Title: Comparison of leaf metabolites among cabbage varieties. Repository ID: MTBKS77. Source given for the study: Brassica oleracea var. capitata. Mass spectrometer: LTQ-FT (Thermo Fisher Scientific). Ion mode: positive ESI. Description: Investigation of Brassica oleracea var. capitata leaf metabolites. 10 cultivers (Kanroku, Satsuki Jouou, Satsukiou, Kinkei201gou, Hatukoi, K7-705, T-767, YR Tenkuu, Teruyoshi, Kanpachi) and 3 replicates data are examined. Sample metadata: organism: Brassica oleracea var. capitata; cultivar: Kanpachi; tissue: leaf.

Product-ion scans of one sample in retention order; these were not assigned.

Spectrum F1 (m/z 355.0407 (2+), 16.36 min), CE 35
ABUNDANT, >20%: 339.0512	370.9777
LESS ABUNDANT, 5-20%: 163.0821
LOW ABUNDANCE, <5%: 295.2205

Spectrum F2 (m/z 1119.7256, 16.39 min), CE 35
ABUNDANT, >20%: 647.2373	702.3428	820.4274	1101.1083

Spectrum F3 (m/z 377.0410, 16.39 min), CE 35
ABUNDANT, >20%: 308.0021	309.0017

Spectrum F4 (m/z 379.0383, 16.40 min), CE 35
ABUNDANT, >20%: 310.0521	311.0014

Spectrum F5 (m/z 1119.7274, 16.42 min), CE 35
ABUNDANT, >20%: 951.0995	990.3856	1069.0630	1101.0107

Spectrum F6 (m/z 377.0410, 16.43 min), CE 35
ABUNDANT, >20%: 308.0269	308.9837

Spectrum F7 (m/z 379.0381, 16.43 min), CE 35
ABUNDANT, >20%: 310.0292	310.9893

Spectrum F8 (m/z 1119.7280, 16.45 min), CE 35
ABUNDANT, >20%: 822.0015	1000.1311	1061.5359
LESS ABUNDANT, 5-20%: 411.4964	477.4086

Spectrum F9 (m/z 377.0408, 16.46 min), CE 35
ABUNDANT, >20%: 307.9758	308.9577

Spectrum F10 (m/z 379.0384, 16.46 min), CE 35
ABUNDANT, >20%: 310.1377	311.0104

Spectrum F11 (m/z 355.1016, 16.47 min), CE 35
ABUNDANT, >20%: 163.0791

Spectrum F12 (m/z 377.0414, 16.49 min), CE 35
ABUNDANT, >20%: 308.0196	309.0194

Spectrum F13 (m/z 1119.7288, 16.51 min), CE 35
ABUNDANT, >20%: 411.0496	429.0455	519.2547	535.8316	554.8615	573.1716	584.8227	726.7251	745.9253	746.9659	764.0885	765.1848	1086.9570
LESS ABUNDANT, 5-20%: 567.2627	1092.4576

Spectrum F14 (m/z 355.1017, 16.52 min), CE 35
ABUNDANT, >20%: 163.0947

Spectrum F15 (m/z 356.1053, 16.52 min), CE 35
ABUNDANT, >20%: 163.0081	164.0464
LESS ABUNDANT, 5-20%: 339.0737

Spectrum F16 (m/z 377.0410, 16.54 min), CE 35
ABUNDANT, >20%: 307.9883	309.0001

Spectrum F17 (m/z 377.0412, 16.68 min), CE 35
ABUNDANT, >20%: 308.0089	308.9564

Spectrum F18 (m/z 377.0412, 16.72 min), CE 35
ABUNDANT, >20%: 308.0084	308.9754

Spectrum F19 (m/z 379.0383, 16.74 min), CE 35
ABUNDANT, >20%: 309.9651	310.9457

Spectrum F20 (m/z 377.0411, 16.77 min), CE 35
ABUNDANT, >20%: 308.0431	308.9714

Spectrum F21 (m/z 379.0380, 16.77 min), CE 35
ABUNDANT, >20%: 309.9877	311.0509

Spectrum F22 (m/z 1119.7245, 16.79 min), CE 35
ABUNDANT, >20%: 810.4846	863.0734	1061.3885	1075.4050	1080.9335
LESS ABUNDANT, 5-20%: 347.1084

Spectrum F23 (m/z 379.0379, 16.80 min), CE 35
ABUNDANT, >20%: 310.0736	310.9572

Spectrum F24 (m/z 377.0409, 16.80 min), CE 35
ABUNDANT, >20%: 308.1440	309.0056

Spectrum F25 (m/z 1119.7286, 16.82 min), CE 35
ABUNDANT, >20%: 609.1443

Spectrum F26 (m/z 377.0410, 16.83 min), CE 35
ABUNDANT, >20%: 307.9838	308.9704

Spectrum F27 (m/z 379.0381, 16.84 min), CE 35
ABUNDANT, >20%: 309.9627	310.9675

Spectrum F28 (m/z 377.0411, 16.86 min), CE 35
ABUNDANT, >20%: 307.9152	308.9489

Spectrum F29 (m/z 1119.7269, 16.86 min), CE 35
ABUNDANT, >20%: 671.0642	1101.0542	1101.7742
LESS ABUNDANT, 5-20%: 801.3742	1062.4454

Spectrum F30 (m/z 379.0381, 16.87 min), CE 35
ABUNDANT, >20%: 309.9341	310.9532

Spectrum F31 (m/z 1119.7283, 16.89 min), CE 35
ABUNDANT, >20%: 464.0198	957.2742	989.5120	1090.9114

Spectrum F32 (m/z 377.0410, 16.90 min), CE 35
ABUNDANT, >20%: 308.0232	308.9910

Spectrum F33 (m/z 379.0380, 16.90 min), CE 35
ABUNDANT, >20%: 309.9859	310.9466

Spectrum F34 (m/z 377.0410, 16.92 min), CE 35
ABUNDANT, >20%: 307.9805	308.9838

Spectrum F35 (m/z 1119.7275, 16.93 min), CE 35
ABUNDANT, >20%: 759.0922	767.2792	767.9823	877.1866	910.8561	948.4470	1049.3326	1085.9656	1101.6361
LESS ABUNDANT, 5-20%: 683.2827

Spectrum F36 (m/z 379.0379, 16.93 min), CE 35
ABUNDANT, >20%: 310.0042	311.0558

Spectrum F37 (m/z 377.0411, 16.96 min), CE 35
ABUNDANT, >20%: 308.0204	309.0233

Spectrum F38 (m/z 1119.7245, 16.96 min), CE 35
ABUNDANT, >20%: 723.6450	759.1794	957.5992

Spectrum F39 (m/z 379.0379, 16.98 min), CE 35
ABUNDANT, >20%: 310.0174	310.9782

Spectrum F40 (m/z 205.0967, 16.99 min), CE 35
ABUNDANT, >20%: 188.0774

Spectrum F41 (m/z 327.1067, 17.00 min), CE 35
ABUNDANT, >20%: 147.0334	165.0328	250.9953
LESS ABUNDANT, 5-20%: 215.2005	269.1451	270.2035	283.2123	284.1478	285.3407	309.0615
LOW ABUNDANCE, <5%: 174.9950	281.7974	298.2999

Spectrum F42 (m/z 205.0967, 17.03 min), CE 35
ABUNDANT, >20%: 188.1011

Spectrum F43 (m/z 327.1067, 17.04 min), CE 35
ABUNDANT, >20%: 147.0844	165.1227	251.0262	270.2383
LESS ABUNDANT, 5-20%: 174.9643	213.2447	215.0652	233.1654	266.8524	268.2118	269.2870	271.3333	281.0375	282.0846	283.2911	284.2102	309.1351	310.2074	314.0697
LOW ABUNDANCE, <5%: 296.3139

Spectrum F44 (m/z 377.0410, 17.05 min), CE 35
ABUNDANT, >20%: 308.0026	309.0186

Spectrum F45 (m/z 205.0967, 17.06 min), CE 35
ABUNDANT, >20%: 188.0484

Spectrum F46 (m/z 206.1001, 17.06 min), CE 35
ABUNDANT, >20%: 189.0538

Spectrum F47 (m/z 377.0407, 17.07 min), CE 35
ABUNDANT, >20%: 307.9846	308.9669

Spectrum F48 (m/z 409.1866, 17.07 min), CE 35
ABUNDANT, >20%: 205.0893
LESS ABUNDANT, 5-20%: 146.1146	188.1093	261.3253	392.1042
LOW ABUNDANCE, <5%: 167.0877	318.1578	373.0682	391.3669

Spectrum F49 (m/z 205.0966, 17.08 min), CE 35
ABUNDANT, >20%: 188.1268

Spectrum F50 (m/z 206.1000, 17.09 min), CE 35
ABUNDANT, >20%: 189.1028
LOW ABUNDANCE, <5%: 188.2499

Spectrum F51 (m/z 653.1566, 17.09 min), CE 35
ABUNDANT, >20%: 607.2735
LESS ABUNDANT, 5-20%: 395.1453	494.8877	558.3203	572.6136	625.7004	634.3881	635.1556
LOW ABUNDANCE, <5%: 410.7261	413.0907	490.7515	594.7971	633.0283
